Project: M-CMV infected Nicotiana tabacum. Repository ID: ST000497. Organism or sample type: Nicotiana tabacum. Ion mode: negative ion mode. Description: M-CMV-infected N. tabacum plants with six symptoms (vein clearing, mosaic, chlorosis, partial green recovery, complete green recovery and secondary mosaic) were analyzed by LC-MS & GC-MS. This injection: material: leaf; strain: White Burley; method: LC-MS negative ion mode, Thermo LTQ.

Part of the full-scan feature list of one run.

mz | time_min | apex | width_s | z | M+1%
312.3 | 3.90 | 2.3e3 | 2 | - | -
272.8 | 3.90 | 1.2e3 | 15 | - | -
816.1 | 3.90 | 1.0e3 | 4 | - | -
445.4 | 3.90 | 8.6e2 | 3 | - | -
176.3 | 3.90 | 6.9e2 | 5 | - | -
437.4 | 3.90 | 5.9e2 | 4 | - | -
732.7 | 3.91 | 1.5e3 | 3 | - | -
569.0 | 3.91 | 8.0e2 | 3 | - | -
379.2 | 3.91 | 6.8e2 | 9 | - | -
540.7 | 3.91 | 6.5e2 | 6 | - | -
378.3 | 3.91 | 6.3e2 | 8 | - | -
733.2 | 3.92 | 3.5e3 | 2 | 1 | 47
585.1 | 3.92 | 1.4e3 | 2 | - | -
707.4 | 3.92 | 1.1e3 | 1 | - | -
204.2 | 3.92 | 6.4e2 | 23 | - | -
784.6 | 3.92 | 6.2e2 | 3 | - | -
326.2 | 3.92 | 6.1e2 | 3 | - | -
160.3 | 3.92 | 1.3e3 | 4 | - | -
413.3 | 3.93 | 1.8e3 | 4 | 1 | 39
659.4 | 3.93 | 1.4e3 | 2 | - | -
311.2 | 3.93 | 9.2e2 | 7 | - | -
340.3 | 3.93 | 7.9e2 | 2 | - | -
364.4 | 3.93 | 7.7e2 | 6 | - | -
333.0 | 3.93 | 7.4e2 | 2 | - | -
249.1 | 3.94 | 2.4e3 | 4 | - | -
413.2 | 3.94 | 1.8e3 | 2 | 1 | 38
601.2 | 3.94 | 1.2e3 | 4 | - | -
468.5 | 3.94 | 8.6e2 | 3 | - | -
424.3 | 3.94 | 8.4e2 | 3 | - | -
563.1 | 3.94 | 7.3e2 | 4 | - | -
419.4 | 3.94 | 7.1e2 | 9 | - | -
803.3 | 3.94 | 6.3e2 | 2 | - | -
729.3 | 3.94 | 5.9e2 | 8 | 1 | 70
261.1 | 3.94 | 5.8e2 | 12 | - | -
329.2 | 3.95 | 1.3e3 | 3 | 1 | 26
317.1 | 3.95 | 7.6e2 | 3 | - | -
627.3 | 3.95 | 7.0e2 | 15 | - | -
440.8 | 3.95 | 6.6e2 | 5 | - | -
687.5 | 3.95 | 6.3e2 | 7 | - | -
272.3 | 3.95 | 6.0e2 | 5 | - | -
365.3 | 3.96 | 6.5e2 | 7 | - | -
387.1 | 3.97 | 1.2e3 | 3 | - | -
993.4 | 3.97 | 1.1e3 | 3 | - | -
578.6 | 3.97 | 8.4e2 | 9 | - | -
493.4 | 3.97 | 7.3e2 | 10 | - | -
517.2 | 3.97 | 4.2e3 | 3 | 1 | 40
837.3 | 3.97 | 1.6e3 | 3 | - | -
614.7 | 3.97 | 7.3e2 | 5 | - | -
515.3 | 3.97 | 7.1e2 | 9 | - | -
536.6 | 3.97 | 6.5e2 | 6 | - | -
258.4 | 3.97 | 6.3e2 | 3 | - | -
681.1 | 3.97 | 6.3e2 | 11 | - | -
579.4 | 3.97 | 6.0e2 | 6 | - | -
785.4 | 3.98 | 1.6e3 | 2 | 1 | 67
470.4 | 3.98 | 1.2e3 | 2 | - | -
469.3 | 3.98 | 9.4e2 | 3 | - | -
841.3 | 3.98 | 9.1e2 | 3 | - | -
375.2 | 3.98 | 7.4e2 | 13 | - | -
409.2 | 3.98 | 7.2e2 | 3 | - | -
489.3 | 3.99 | 2.4e3 | 2 | 1 | 30
275.1 | 3.99 | 9.6e2 | 3 | - | -
405.0 | 3.99 | 8.2e2 | 3 | - | -
595.4 | 3.99 | 7.2e2 | 2 | - | -
639.3 | 3.99 | 6.7e2 | 8 | - | -
562.7 | 3.99 | 6.4e2 | 4 | - | -
656.4 | 3.99 | 6.3e2 | 4 | - | -
316.5 | 3.99 | 6.2e2 | 5 | - | -
434.4 | 3.99 | 5.9e2 | 6 | - | -
805.4 | 4.00 | 3.2e3 | 3 | - | -
634.5 | 4.00 | 2.2e3 | 4 | 1 | 43
563.3 | 4.00 | 2.1e3 | 2 | - | -
868.3 | 4.00 | 1.5e3 | 3 | - | -
391.2 | 4.00 | 1.2e3 | 4 | - | -
997.2 | 4.00 | 8.7e2 | 3 | - | -
432.3 | 4.00 | 8.0e2 | 4 | - | -
474.5 | 4.01 | 2.6e3 | 3 | 1 | 35
542.8 | 4.01 | 2.1e3 | 3 | - | -
910.4 | 4.01 | 1.1e3 | 3 | - | -
484.3 | 4.01 | 9.2e2 | 4 | - | -
487.2 | 4.01 | 7.7e2 | 14 | - | -
661.6 | 4.01 | 7.7e2 | 5 | 1 | 48
310.2 | 4.01 | 7.3e2 | 4 | - | -
386.4 | 4.01 | 5.8e2 | 13 | - | -
895.5 | 4.02 | 4.0e3 | 3 | - | -
271.2 | 4.02 | 6.7e2 | 9 | - | -
598.4 | 4.02 | 5.9e2 | 7 | - | -
869.3 | 4.02 | 1.6e3 | 3 | - | -
930.7 | 4.02 | 1.2e3 | 3 | - | -
236.3 | 4.02 | 8.6e2 | 11 | - | -
406.3 | 4.02 | 7.1e2 | 2 | - | -
533.8 | 4.02 | 5.8e2 | 3 | - | -
673.3 | 4.03 | 1.0e3 | 2 | 1 | 53
273.1 | 4.03 | 9.9e2 | 4 | - | -
393.3 | 4.03 | 9.0e2 | 7 | - | -
535.5 | 4.03 | 8.6e2 | 6 | - | -
407.3 | 4.03 | 8.1e2 | 3 | - | -
455.3 | 4.03 | 6.5e2 | 3 | - | -
96.1 | 4.03 | 6.3e2 | 3 | - | -
434.2 | 4.03 | 5.8e2 | 3 | - | -
491.3 | 4.04 | 1.7e3 | 4 | 1 | 41
451.3 | 4.04 | 1.7e3 | 2 | 1 | 36
623.3 | 4.04 | 1.7e3 | 3 | 1 | 40
577.4 | 4.04 | 1.4e3 | 2 | - | -
499.2 | 4.04 | 8.3e2 | 9 | - | -
364.9 | 4.04 | 7.7e2 | 8 | - | -
385.0 | 4.04 | 6.7e2 | 12 | - | -
644.9 | 4.04 | 6.2e2 | 8 | - | -
647.4 | 4.04 | 5.8e2 | 6 | - | -
564.4 | 4.05 | 2.2e3 | 1 | - | -
769.5 | 4.05 | 9.3e2 | 7 | 1 | 60
837.4 | 4.05 | 9.2e2 | 2 | 1 | 51
660.5 | 4.05 | 8.8e2 | 12 | - | -
349.1 | 4.05 | 7.8e2 | 2 | - | -
539.4 | 4.05 | 6.8e2 | 4 | - | -
603.2 | 4.05 | 6.5e2 | 9 | - | -
597.3 | 4.05 | 6.5e2 | 19 | - | -
265.0 | 4.06 | 4.3e3 | 2 | 1 | 22
86.3 | 4.06 | 1.4e3 | 14 | - | -
667.4 | 4.06 | 6.8e2 | 6 | - | -
458.3 | 4.06 | 6.5e2 | 5 | - | -
348.3 | 4.06 | 9.2e2 | 4 | - | -
251.2 | 4.06 | 8.9e2 | 3 | - | -
313.1 | 4.06 | 8.9e2 | 4 | - | -
651.4 | 4.06 | 8.1e2 | 2 | 1 | 66
453.2 | 4.06 | 7.4e2 | 4 | - | -
303.2 | 4.06 | 7.3e2 | 5 | - | -
222.1 | 4.06 | 7.2e2 | 4 | - | -
734.5 | 4.06 | 6.4e2 | 5 | - | -
232.1 | 4.07 | 1.5e3 | 18 | - | -
357.2 | 4.07 | 1.2e3 | 3 | - | -
212.2 | 4.07 | 8.3e2 | 11 | - | -
176.2 | 4.07 | 6.8e2 | 20 | - | -
272.3 | 4.08 | 1.1e3 | 4 | - | -
551.3 | 4.08 | 6.8e2 | 6 | - | -
715.1 | 4.09 | 1.2e3 | 5 | 1 | 48
510.4 | 4.09 | 9.0e2 | 4 | - | -
541.4 | 4.09 | 8.3e2 | 3 | - | -
326.3 | 4.09 | 6.0e2 | 7 | - | -
282.3 | 4.09 | 5.7e2 | 5 | - | -
831.4 | 4.10 | 1.6e3 | 4 | 1 | 40
564.8 | 4.10 | 1.4e3 | 5 | - | -
382.4 | 4.10 | 1.2e3 | 2 | - | -
375.2 | 4.10 | 8.4e2 | 6 | - | -
461.3 | 4.10 | 6.1e2 | 9 | - | -
629.0 | 4.10 | 5.8e2 | 9 | - | -
994.5 | 4.11 | 1.0e3 | 6 | - | -
486.4 | 4.11 | 7.9e2 | 2 | - | -
294.3 | 4.11 | 7.9e2 | 2 | - | -
472.4 | 4.11 | 4.4e3 | 3 | 1 | 33
878.3 | 4.11 | 2.1e3 | 2 | - | -
587.1 | 4.11 | 2.0e3 | 2 | 1 | 40
399.2 | 4.11 | 8.9e2 | 9 | - | -
586.3 | 4.11 | 5.9e2 | 11 | - | -
872.5 | 4.12 | 2.7e3 | 4 | - | -
625.3 | 4.12 | 6.4e2 | 4 | 1 | 50
144.3 | 4.13 | 2.9e3 | 37 | - | -
311.1 | 4.13 | 9.5e2 | 3 | - | -
509.1 | 4.13 | 7.1e2 | 8 | - | -
347.1 | 4.13 | 6.4e2 | 5 | - | -
877.3 | 4.13 | 6.0e2 | 5 | - | -
735.2 | 4.13 | 6.0e2 | 3 | - | -
263.1 | 4.14 | 3.1e3 | 2 | - | -
865.1 | 4.14 | 1.8e3 | 2 | - | -
264.3 | 4.14 | 1.5e3 | 5 | - | -
345.3 | 4.14 | 1.3e3 | 5 | - | -
389.3 | 4.14 | 1.2e3 | 3 | - | -
534.4 | 4.14 | 9.4e2 | 9 | - | -
532.5 | 4.14 | 8.6e2 | 9 | - | -
601.5 | 4.14 | 8.1e2 | 3 | - | -
258.9 | 4.14 | 7.6e2 | 10 | - | -
248.0 | 4.14 | 7.0e2 | 8 | - | -
754.9 | 4.14 | 6.9e2 | 1 | - | -
616.5 | 4.14 | 6.8e2 | 3 | 1 | 51
615.3 | 4.14 | 6.6e2 | 4 | - | -
685.5 | 4.14 | 5.7e2 | 9 | - | -
317.0 | 4.14 | 2.9e3 | 2 | - | -
388.9 | 4.14 | 1.6e3 | 6 | - | -
733.4 | 4.14 | 1.4e3 | 2 | - | -
338.1 | 4.14 | 1.3e3 | 3 | - | -
585.2 | 4.14 | 1.1e3 | 15 | - | -
568.8 | 4.14 | 1.1e3 | 6 | - | -
731.3 | 4.14 | 1.1e3 | 5 | - | -
218.0 | 4.14 | 1.0e3 | 3 | - | -
456.3 | 4.14 | 9.8e2 | 4 | - | -
320.1 | 4.14 | 9.7e2 | 2 | - | -
511.0 | 4.14 | 9.2e2 | 1 | - | -
393.2 | 4.14 | 8.5e2 | 8 | - | -
510.0 | 4.14 | 7.1e2 | 4 | - | -
736.3 | 4.14 | 6.9e2 | 8 | - | -
579.4 | 4.14 | 6.1e2 | 6 | - | -
316.1 | 4.15 | 1.9e3 | 2 | - | -
128.1 | 4.15 | 1.8e3 | 133 | - | -
506.9 | 4.15 | 1.2e3 | 3 | - | -
386.7 | 4.15 | 1.1e3 | 13 | - | -
909.8 | 4.15 | 9.0e2 | 3 | - | -
439.1 | 4.15 | 8.6e2 | 1 | - | -
680.6 | 4.15 | 8.2e2 | 7 | - | -
637.6 | 4.15 | 6.8e2 | 7 | - | -
900.6 | 4.15 | 6.6e2 | 4 | - | -
608.3 | 4.15 | 6.6e2 | 13 | - | -
692.2 | 4.15 | 5.7e2 | 5 | - | -
365.2 | 4.16 | 4.7e3 | 2 | - | -
390.1 | 4.16 | 2.5e3 | 2 | - | -
712.8 | 4.16 | 1.2e3 | 4 | - | -
715.5 | 4.16 | 1.0e3 | 5 | 1 | 58
693.4 | 4.16 | 1.0e3 | 3 | - | -
295.3 | 4.16 | 8.9e2 | 4 | - | -
669.0 | 4.16 | 7.0e2 | 3 | - | -
809.1 | 4.16 | 7.0e2 | 6 | - | -
837.5 | 4.16 | 6.9e2 | 5 | - | -
644.6 | 4.16 | 6.8e2 | 5 | - | -
512.2 | 4.16 | 6.6e2 | 2 | - | -
154.3 | 4.17 | 2.5e3 | 3 | - | -
297.4 | 4.17 | 2.1e3 | 2 | 1 | 30
699.4 | 4.17 | 1.5e3 | 3 | - | -
403.2 | 4.17 | 8.9e2 | 5 | - | -
446.7 | 4.17 | 8.6e2 | 3 | - | -
737.6 | 4.17 | 8.2e2 | 4 | - | -
495.4 | 4.17 | 7.6e2 | 4 | - | -
554.6 | 4.17 | 6.6e2 | 10 | - | -
459.3 | 4.17 | 6.3e2 | 11 | - | -
543.1 | 4.18 | 1.9e3 | 2 | 1 | 38
607.3 | 4.18 | 1.1e3 | 3 | - | -
469.2 | 4.18 | 9.9e2 | 6 | - | -
873.4 | 4.18 | 8.9e2 | 5 | - | -
569.2 | 4.18 | 6.5e2 | 3 | - | -
443.3 | 4.18 | 6.3e2 | 9 | - | -
132.1 | 4.18 | 1.8e3 | 51 | - | -
323.3 | 4.18 | 1.3e3 | 3 | 1 | 31
280.5 | 4.18 | 1.2e3 | 8 | - | -
541.3 | 4.18 | 1.1e3 | 1 | - | -
489.2 | 4.18 | 9.1e2 | 4 | - | -
401.4 | 4.18 | 8.0e2 | 4 | - | -
686.3 | 4.18 | 6.0e2 | 4 | - | -
803.3 | 4.19 | 2.3e3 | 5 | - | -
206.4 | 4.19 | 2.0e3 | 5 | - | -
275.2 | 4.19 | 9.9e2 | 2 | - | -
334.2 | 4.19 | 9.8e2 | 3 | - | -
715.1 | 4.19 | 6.9e2 | 3 | - | -
849.5 | 4.20 | 1.4e3 | 2 | - | -
433.4 | 4.20 | 8.0e2 | 3 | - | -
405.2 | 4.20 | 7.4e2 | 9 | - | -
801.4 | 4.20 | 7.1e2 | 3 | - | -
593.6 | 4.20 | 6.7e2 | 12 | - | -
520.5 | 4.20 | 6.1e2 | 4 | - | -
455.3 | 4.20 | 6.0e2 | 8 | - | -
344.4 | 4.20 | 5.8e2 | 12 | - | -
321.1 | 4.21 | 4.5e3 | 2 | 1 | 22
803.5 | 4.21 | 2.4e3 | 5 | - | -
203.1 | 4.21 | 1.3e3 | 2 | - | -
424.5 | 4.21 | 6.7e2 | 4 | - | -
378.5 | 4.21 | 6.1e2 | 4 | - | -
402.8 | 4.21 | 5.8e2 | 2 | - | -
427.2 | 4.22 | 1.3e3 | 4 | - | -
407.1 | 4.22 | 6.9e2 | 3 | - | -
428.3 | 4.22 | 6.3e2 | 6 | - | -
511.3 | 4.22 | 6.0e2 | 3 | - | -
477.1 | 4.22 | 5.9e2 | 12 | - | -
761.8 | 4.22 | 5.7e2 | 3 | - | -
272.6 | 4.22 | 1.2e3 | 10 | - | -
467.3 | 4.22 | 9.9e2 | 5 | - | -
499.1 | 4.22 | 6.6e2 | 13 | - | -
376.3 | 4.23 | 1.0e3 | 6 | - | -
489.6 | 4.23 | 9.8e2 | 2 | - | -
421.2 | 4.23 | 7.8e2 | 6 | - | -
625.5 | 4.23 | 6.4e2 | 18 | - | -
425.2 | 4.24 | 3.0e3 | 2 | 1 | 35
142.2 | 4.24 | 1.6e3 | 10 | - | -
325.3 | 4.24 | 1.6e3 | 3 | - | -
831.4 | 4.24 | 1.4e3 | 5 | 1 | 66
516.7 | 4.24 | 7.1e2 | 12 | - | -
820.5 | 4.24 | 7.0e2 | 5 | - | -
661.4 | 4.24 | 5.8e2 | 5 | - | -
649.1 | 4.24 | 5.7e2 | 4 | - | -
533.9 | 4.24 | 5.7e2 | 2 | - | -
236.2 | 4.25 | 2.6e3 | 2 | - | -
195.0 | 4.25 | 1.6e3 | 3 | - | -
833.4 | 4.25 | 9.8e2 | 10 | 1 | 68
403.2 | 4.25 | 9.5e2 | 4 | - | -
545.3 | 4.25 | 7.9e2 | 7 | - | -
490.3 | 4.25 | 6.8e2 | 6 | - | -
730.7 | 4.25 | 6.1e2 | 4 | - | -
488.5 | 4.25 | 5.9e2 | 5 | - | -
686.9 | 4.25 | 5.8e2 | 3 | - | -
660.4 | 4.25 | 5.7e2 | 5 | - | -
356.5 | 4.26 | 1.4e3 | 5 | - | -
228.3 | 4.26 | 1.4e3 | 4 | - | -
532.7 | 4.26 | 8.1e2 | 4 | - | -
683.6 | 4.26 | 6.9e2 | 3 | - | -
663.3 | 4.26 | 6.5e2 | 23 | - | -
575.2 | 4.26 | 5.9e2 | 5 | - | -
388.3 | 4.26 | 5.8e2 | 4 | - | -
821.4 | 4.26 | 1.6e3 | 3 | 1 | 54
315.0 | 4.26 | 1.2e3 | 13 | - | -
410.4 | 4.26 | 9.9e2 | 3 | - | -
487.3 | 4.26 | 6.1e2 | 9 | - | -
357.4 | 4.26 | 5.8e2 | 4 | - | -
449.2 | 4.27 | 4.0e3 | 5 | 1 | 26
689.4 | 4.27 | 2.5e3 | 3 | 1 | 31
419.0 | 4.27 | 1.1e3 | 3 | - | -
531.4 | 4.27 | 1.0e3 | 3 | - | -
216.4 | 4.27 | 9.0e2 | 4 | - | -
317.9 | 4.27 | 8.7e2 | 7 | - | -
825.3 | 4.27 | 7.8e2 | 7 | - | -
507.3 | 4.27 | 7.5e2 | 3 | - | -
378.9 | 4.27 | 6.8e2 | 5 | - | -
675.3 | 4.27 | 6.3e2 | 15 | - | -
567.4 | 4.27 | 5.8e2 | 6 | - | -
329.4 | 4.28 | 4.3e3 | 2 | - | -
618.5 | 4.28 | 2.7e3 | 2 | 1 | 37
451.3 | 4.28 | 1.4e3 | 4 | 1 | 28
399.3 | 4.28 | 1.3e3 | 3 | - | -
961.7 | 4.28 | 1.2e3 | 5 | 1 | 73
272.9 | 4.28 | 8.6e2 | 12 | - | -
334.6 | 4.28 | 8.5e2 | 8 | - | -
86.1 | 4.28 | 7.3e2 | 4 | - | -
961.4 | 4.29 | 1.7e3 | 3 | 1 | 52
265.0 | 4.29 | 1.1e3 | 6 | - | -
587.1 | 4.29 | 6.3e2 | 8 | - | -
705.4 | 4.29 | 6.1e2 | 8 | - | -
591.5 | 4.29 | 6.0e2 | 4 | - | -
578.3 | 4.29 | 5.9e2 | 35 | - | -
665.5 | 4.29 | 5.8e2 | 10 | - | -
321.2 | 4.30 | 1.4e3 | 3 | - | -
541.2 | 4.30 | 1.4e3 | 2 | - | -
480.5 | 4.30 | 1.1e3 | 2 | - | -
343.2 | 4.30 | 1.1e3 | 6 | - | -
770.6 | 4.30 | 1.1e3 | 1 | 1 | 59
501.2 | 4.30 | 8.2e2 | 3 | - | -
335.2 | 4.30 | 7.1e2 | 4 | - | -
735.0 | 4.30 | 6.0e2 | 3 | - | -
326.3 | 4.30 | 5.7e2 | 11 | - | -
409.2 | 4.30 | 1.7e3 | 3 | - | -
584.8 | 4.30 | 7.7e2 | 7 | - | -
347.1 | 4.30 | 6.4e2 | 7 | - | -
357.0 | 4.31 | 9.5e2 | 4 | - | -
714.3 | 4.31 | 7.7e2 | 10 | - | -
324.3 | 4.31 | 6.9e2 | 4 | - | -
640.3 | 4.31 | 6.5e2 | 4 | - | -
662.4 | 4.31 | 6.4e2 | 13 | - | -
699.1 | 4.31 | 6.2e2 | 5 | - | -
96.3 | 4.32 | 2.7e3 | 2 | - | -
715.1 | 4.32 | 2.4e3 | 3 | - | -
643.4 | 4.32 | 8.1e2 | 6 | - | -
282.3 | 4.32 | 7.3e2 | 14 | - | -
387.2 | 4.32 | 6.5e2 | 7 | - | -
653.2 | 4.32 | 6.4e2 | 4 | - | -
695.4 | 4.32 | 6.0e2 | 5 | 1 | 53
641.5 | 4.32 | 6.0e2 | 12 | - | -
657.1 | 4.32 | 5.9e2 | 3 | - | -
221.0 | 4.33 | 2.1e3 | 4 | - | -
669.3 | 4.33 | 1.0e3 | 3 | - | -
286.5 | 4.33 | 7.0e2 | 7 | - | -
559.1 | 4.33 | 6.8e2 | 8 | - | -
382.9 | 4.34 | 1.8e3 | 2 | - | -
660.4 | 4.34 | 1.1e3 | 2 | - | -
586.5 | 4.34 | 6.1e2 | 16 | - | -
354.3 | 4.34 | 5.8e2 | 2 | - | -
373.3 | 4.35 | 2.0e3 | 4 | - | -
206.7 | 4.35 | 1.8e3 | 3 | - | -
471.0 | 4.35 | 1.7e3 | 2 | - | -
461.2 | 4.35 | 5.7e2 | 2 | - | -
687.4 | 4.35 | 3.2e3 | 2 | 1 | 41
445.3 | 4.35 | 1.2e3 | 3 | - | -
393.2 | 4.35 | 7.1e2 | 3 | - | -
716.4 | 4.35 | 6.9e2 | 5 | - | -
314.4 | 4.35 | 6.2e2 | 14 | - | -
349.3 | 4.36 | 1.4e3 | 2 | - | -
835.3 | 4.36 | 1.4e3 | 3 | - | -
904.7 | 4.36 | 9.2e2 | 3 | - | -
509.1 | 4.36 | 9.0e2 | 4 | - | -
371.2 | 4.37 | 4.3e3 | 2 | 1 | 34
368.2 | 4.38 | 9.7e2 | 2 | - | -
761.4 | 4.38 | 6.6e2 | 4 | 1 | 60
609.4 | 4.39 | 1.5e3 | 2 | - | -
532.4 | 4.39 | 1.2e3 | 3 | - | -
412.4 | 4.39 | 1.1e3 | 4 | - | -
391.2 | 4.39 | 7.9e2 | 13 | - | -
731.1 | 4.39 | 7.5e2 | 4 | - | -
703.4 | 4.39 | 7.2e2 | 3 | - | -
557.3 | 4.39 | 6.6e2 | 9 | - | -
365.1 | 4.39 | 5.0e3 | 4 | 1 | 25
351.2 | 4.39 | 4.9e3 | 2 | 1 | 22
367.2 | 4.39 | 2.2e3 | 3 | - | -
681.3 | 4.39 | 1.9e3 | 3 | 1 | 50
658.4 | 4.39 | 1.9e3 | 3 | - | -
392.1 | 4.39 | 1.8e3 | 2 | - | -
399.3 | 4.39 | 1.4e3 | 3 | 1 | 40
683.4 | 4.39 | 8.2e2 | 10 | - | -
571.3 | 4.39 | 6.9e2 | 4 | - | -
865.3 | 4.39 | 6.6e2 | 4 | - | -
497.3 | 4.39 | 6.6e2 | 2 | - | -
685.5 | 4.39 | 6.5e2 | 6 | - | -
577.0 | 4.39 | 6.4e2 | 4 | - | -
513.0 | 4.39 | 5.7e2 | 6 | - | -
873.1 | 4.39 | 5.7e2 | 7 | - | -
521.4 | 4.40 | 4.1e3 | 5 | - | -
669.5 | 4.40 | 2.4e3 | 2 | 1 | 24
435.1 | 4.40 | 1.9e3 | 3 | 1 | 33
535.2 | 4.40 | 1.7e3 | 4 | - | -
